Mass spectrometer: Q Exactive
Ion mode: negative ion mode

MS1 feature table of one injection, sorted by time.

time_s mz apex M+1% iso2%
606 175.036 2.7e5 - -
606 154.015 9.8e4 - -
606 104.035 8.0e4 - -
606 527.106 7.4e4 - -
606 81.046 7.1e4 - -
606 229.012 5.7e4 - -
606 487.099 4.7e4 - -
607 495.080 1.1e5 - -
607 346.057 9.0e4 - -
607 144.031 8.7e4 - -
607 175.004 7.7e4 - -
607 785.125 6.9e4 - -
607 185.009 5.3e4 - -
607 144.067 5.1e4 - -
607 129.092 4.9e4 - -
608 377.054 5.0e5 17 5
608 267.072 1.4e5 - -
608 409.009 1.1e5 27 -
609 396.068 2.6e5 - -
609 259.023 1.6e5 - -
609 376.057 1.5e5 - -
609 204.999 1.3e5 - -
609 248.078 8.1e4 - -
609 175.007 7.9e4 - -
609 624.040 5.1e4 - -
609 159.030 4.6e4 - -
609 219.051 4.5e4 - -
609 239.141 4.3e4 - -
609 128.981 4.3e4 - -
610 249.062 1.1e5 - -
610 157.087 1.0e5 - -
610 229.036 9.6e4 - -
610 304.068 7.2e4 - -
610 295.068 5.0e4 - -
610 101.061 5.0e4 - -
610 447.992 4.5e4 - -
610 453.016 4.3e4 - -
610 440.087 4.3e4 - -
610 245.078 4.2e4 - -
612 71.014 4.1e5 - -
612 407.045 6.3e4 - -
612 454.572 6.1e4 52 -
612 273.038 5.1e4 - -
612 626.035 4.8e4 - -
613 314.042 6.2e4 - -
613 390.037 5.5e5 - -
613 279.054 3.6e5 - -
613 387.068 2.9e5 - -
613 381.048 1.7e5 - -
613 334.047 1.4e5 - -
613 332.063 1.3e5 - -
613 320.052 1.1e5 - -
613 327.034 8.9e4 - -
613 471.026 8.4e4 - -
613 307.048 7.9e4 - -
613 100.012 7.4e4 - -
613 336.047 6.3e4 - -
613 319.032 6.1e4 - -
613 172.026 6.1e4 - -
613 274.057 5.9e4 - -
613 244.986 5.7e4 - -
613 100.988 5.0e4 - -
614 340.061 9.7e4 33 -
615 303.033 4.1e5 18 -
615 441.070 1.7e5 22 -
615 805.091 9.3e4 - -
615 166.044 8.7e4 - -
615 171.067 6.4e4 - -
615 406.044 6.3e4 - -
615 144.030 6.0e4 - -
615 385.037 5.3e4 - -
615 103.040 5.2e4 - -
615 159.066 5.1e4 - -
615 323.029 5.0e4 - -
615 280.983 4.5e4 - -
615 348.048 4.2e4 - -
616 324.026 6.5e4 - -
616 210.034 4.7e5 - -
616 395.029 3.1e5 - -
616 397.044 1.3e5 - -
616 265.057 1.2e5 - -
616 364.058 1.1e5 - -
616 190.950 6.9e4 - -
616 122.025 6.8e4 - -
616 180.990 5.8e4 - -
616 134.988 4.4e4 - -
617 331.048 4.5e5 13 -
617 290.100 5.0e4 - -
618 365.054 4.7e5 11 -
618 302.534 4.0e5 - -
618 424.042 3.5e5 - -
618 428.058 3.1e5 - -
618 73.030 2.9e5 - -
618 377.018 1.8e5 - -
618 615.138 1.4e5 29 8
618 330.052 1.4e5 - -
618 130.999 1.3e5 - -
618 211.035 1.3e5 - -
618 258.039 1.3e5 - -
618 371.048 1.0e5 - -
618 614.141 1.0e5 - -
618 394.032 9.1e4 - -
618 613.144 8.9e4 - -
618 275.041 8.8e4 - -
618 191.090 8.3e4 - -
618 291.053 8.0e4 - -
618 346.047 7.9e4 - -
618 303.053 7.8e4 - -
618 376.022 6.4e4 - -
618 630.055 6.0e4 - -
618 139.004 5.1e4 - -
618 171.042 5.1e4 - -
618 369.032 4.7e4 - -
618 444.974 4.7e4 - -
618 185.119 4.5e4 - -
618 333.028 4.2e4 - -
619 303.531 2.5e5 - -
619 191.011 1.6e5 - -
619 629.058 9.1e4 - -
619 628.060 7.6e4 - -
619 204.015 4.7e4 - -
619 806.090 4.7e4 - -
619 208.047 4.4e4 - -
619 440.073 4.2e4 - -
620 443.015 9.0e4 - -
620 345.024 8.7e4 - -
621 426.058 5.4e5 - -
621 248.974 2.7e5 - -
621 406.032 2.2e5 - -
621 149.034 1.5e5 - -
621 203.031 1.3e5 - -
621 129.030 9.9e4 - -
621 300.037 8.4e4 - -
621 429.059 8.0e4 - -
621 146.983 6.1e4 - -
621 168.991 6.0e4 - -
621 422.063 4.3e4 - -
622 294.994 7.9e4 - -
622 291.084 4.8e5 17 -
622 755.082 1.8e5 - -
622 423.040 1.5e5 - -
622 96.978 1.3e5 - -
622 441.051 1.1e5 10 -
622 84.009 9.6e4 - -
622 281.028 6.1e4 - -
622 313.005 4.7e4 - -
622 141.031 4.6e4 - -
622 246.028 4.4e4 - -
622 128.983 4.2e4 - -
623 249.026 7.1e4 - -
623 377.034 5.5e4 - -
624 191.012 1.4e5 - -
624 191.013 1.4e5 - -
624 228.052 5.5e4 - -
624 273.073 5.1e4 - -
625 239.017 6.8e4 - -
625 335.043 5.5e5 - -
625 175.018 3.8e5 - -
625 175.034 3.6e5 - -
625 279.053 3.3e5 - -
625 318.052 1.3e5 - -
625 217.016 1.1e5 - -
625 332.063 1.0e5 - -
625 405.030 9.5e4 - -
625 178.033 6.7e4 - -
625 175.002 5.9e4 - -
625 426.071 5.9e4 - -
625 278.058 5.3e4 - -
625 288.976 5.1e4 - -
625 757.076 4.7e4 - -
625 205.036 4.3e4 - -
625 124.020 4.3e4 - -
627 231.051 1.7e5 - -
627 343.030 7.8e4 - -
627 129.015 5.6e4 - -
627 146.025 5.5e4 - -
627 361.040 5.5e4 - -
627 106.023 4.6e4 - -
628 190.951 5.0e4 - -
628 213.002 4.4e4 - -
628 135.025 4.4e4 - -
630 507.080 7.3e4 - -
630 112.040 6.4e4 - -
630 455.086 6.1e4 22 -
630 157.015 5.5e4 - -
630 147.025 5.2e4 - -
630 126.020 4.9e4 - -
630 123.057 4.9e4 - -
630 439.035 4.7e4 - -
630 154.088 4.2e4 - -
631 231.028 4.9e4 - -
632 421.024 9.2e4 - -
633 341.073 3.5e5 - -
633 152.981 1.1e5 - -
633 399.044 4.9e4 - -
633 109.041 4.7e4 - -
633 417.053 4.3e4 - -
634 71.014 3.0e5 - -
634 228.997 2.2e5 - -
634 115.077 8.6e4 - -
634 201.052 5.7e4 - -
634 156.067 4.2e4 - -
636 321.047 1.5e5 - -
636 437.020 1.2e5 - -
636 81.046 7.1e4 - -
636 415.037 4.4e4 - -
637 459.001 5.2e4 - -
639 279.053 3.8e5 - -
639 337.042 2.9e5 11 -
639 261.109 2.7e5 10 -
639 174.965 2.0e5 - -
639 373.040 1.4e5 - -
639 278.058 9.4e4 - -
639 229.012 9.0e4 - -
639 144.030 6.1e4 - -
639 866.130 5.9e4 - -
639 233.155 5.8e4 - -
639 432.559 5.7e4 55 -
639 332.062 5.5e4 - -
639 307.048 5.2e4 - -
639 405.048 4.5e4 - -
640 311.062 9.3e4 - -
640 318.053 9.2e4 - -
640 389.058 7.7e4 - -
640 185.010 3.8e5 - -
640 175.032 3.0e5 - -
640 175.033 2.8e5 - -
640 175.086 1.9e5 - -
640 185.021 1.7e5 - -
640 191.011 8.7e4 - -
640 158.010 8.0e4 - -
640 191.029 7.2e4 - -
640 382.551 7.1e4 - -
640 175.041 5.1e4 - -
640 141.031 4.9e4 - -
640 367.071 4.3e4 - -
641 330.047 1.3e5 - -
641 265.020 8.6e4 - -
641 398.058 5.4e4 - -
641 324.066 4.3e4 - -
642 259.023 2.0e5 - -
642 212.020 1.8e5 - -
642 358.047 1.8e5 - -
642 355.052 1.5e5 - -
642 174.961 1.4e5 - -
642 172.958 9.5e4 - -
642 263.040 6.9e4 - -
642 128.983 5.0e4 - -
642 162.013 4.5e4 - -
642 86.001 4.3e4 - -
642 342.077 4.3e4 - -
643 175.018 3.0e5 - -
643 103.004 2.8e5 - -
643 221.061 1.4e5 - -
643 179.048 1.3e5 - -
643 348.058 1.2e5 - -
643 175.036 1.1e5 - -
643 380.048 1.0e5 - -
643 215.033 9.6e4 - -
643 177.041 8.7e4 - -
643 362.078 7.6e4 - -
643 390.049 6.2e4 - -
643 159.030 6.0e4 - -
643 187.025 5.8e4 - -
643 140.036 4.7e4 - -
643 357.028 4.5e4 - -
643 294.047 4.4e4 - -
643 97.030 4.3e4 - -
644 323.079 7.2e4 - -
645 395.065 5.2e5 15 -
645 127.004 4.5e5 - -
645 172.026 3.6e5 - -
645 201.038 3.6e5 - -
645 359.120 3.0e5 12 -
645 379.069 2.8e5 - -
645 363.075 2.6e5 21 -
645 367.106 1.7e5 - -
645 397.080 1.6e5 21 -
645 86.025 1.5e5 - -
645 394.068 1.5e5 - -
645 133.008 1.5e5 - -
645 132.973 1.2e5 - -
645 153.020 9.7e4 - -
645 235.046 7.7e4 - -
645 188.020 7.5e4 - -
645 293.052 7.1e4 - -
645 245.030 6.8e4 - -
645 185.082 6.2e4 - -
645 335.063 4.9e4 - -
645 393.038 4.8e4 - -
645 246.073 4.5e4 - -
646 283.030 1.5e5 - -
646 409.100 5.0e4 - -
646 78.959 1.1e5 - -
646 236.042 6.8e4 - -
646 205.053 6.5e4 - -
646 219.036 5.4e4 - -
646 102.056 5.1e4 - -
647 480.983 1.1e5 - -
647 331.031 4.3e4 - -
648 360.027 5.6e5 - -
648 277.038 5.0e5 9 -
648 206.031 3.4e5 - -
648 133.009 3.2e5 - -
648 382.063 3.2e5 14 -
648 133.019 3.0e5 - -
648 76.970 2.7e5 - -
648 239.078 2.6e5 15 -
648 353.037 2.1e5 20 -
648 305.033 1.9e5 - -
648 95.980 1.8e5 - -
648 125.025 1.7e5 - -
648 334.060 1.6e5 - -
648 174.005 1.6e5 - -
648 364.058 1.6e5 - -
648 141.020 1.1e5 - -
648 276.041 1.0e5 - -
648 376.022 9.5e4 - -
648 349.042 7.8e4 - -
648 112.004 7.7e4 - -
648 222.062 7.6e4 - -
648 142.015 7.5e4 - -
648 289.038 6.8e4 - -
648 395.010 6.8e4 - -
648 160.025 6.1e4 - -
648 159.067 5.6e4 - -
648 135.035 5.5e4 - -
648 307.031 4.4e4 - -
649 71.014 4.9e5 - -
649 127.004 2.9e5 - -
649 154.999 2.6e5 - -
649 320.068 2.6e5 - -
649 132.974 2.5e5 - -
649 236.988 2.3e5 - -
649 188.982 1.2e5 - -
649 130.015 1.2e5 - -
649 299.016 9.9e4 - -
649 100.986 9.6e4 - -
649 159.011 9.0e4 - -
649 350.054 8.4e4 - -
649 481.980 8.3e4 - -
649 314.966 8.0e4 - -
649 386.970 7.5e4 35 67
649 96.009 7.3e4 - -
649 235.992 7.3e4 - -
649 407.009 6.9e4 - -
649 204.015 6.8e4 - -
649 345.024 6.1e4 - -
649 169.099 5.4e4 - -
649 133.004 5.2e4 - -
649 376.998 5.0e4 - -
649 225.062 4.8e4 - -
649 375.019 4.6e4 - -
649 428.991 4.5e4 - -
649 139.004 4.5e4 - -
649 303.017 4.3e4 - -
650 321.028 4.8e5 13 -
650 280.978 4.8e4 - -
650 315.017 4.7e4 - -
651 318.016 5.6e5 - -
651 333.028 4.2e5 15 -
651 274.026 3.8e5 11 37
651 377.017 3.8e5 14 -
651 308.993 2.9e5 - -
651 198.986 1.5e5 - -
651 348.039 1.1e5 - -
651 332.032 1.1e5 - -
651 201.005 1.1e5 - -
651 294.984 7.4e4 - -
651 363.027 6.8e4 - -
651 396.032 6.8e4 - -
651 185.119 5.7e4 - -
651 392.028 5.4e4 - -
651 463.073 4.6e4 - -
652 364.005 7.7e4 35 -
652 133.056 1.7e5 - -
652 326.974 5.6e4 - -
652 337.083 5.5e4 - -
652 394.044 5.4e4 - -
652 374.018 4.2e4 - -
654 362.006 2.0e5 - -
654 365.018 1.9e5 - -
654 318.047 1.8e5 - -
654 394.032 1.4e5 - -
654 320.031 1.3e5 - -
654 369.032 6.9e4 - -
654 273.073 6.7e4 - -
654 87.045 5.6e4 - -
654 303.036 5.4e4 - -
654 137.941 4.7e4 - -
654 154.088 4.6e4 - -
655 395.028 5.2e5 - -
655 168.991 5.1e5 - -
655 133.020 2.6e5 - -
655 133.054 2.1e5 - -
655 347.003 9.8e4 - -
655 352.982 9.6e4 - -
655 247.027 8.8e4 - -
655 229.036 8.3e4 - -
655 708.026 5.1e4 - -
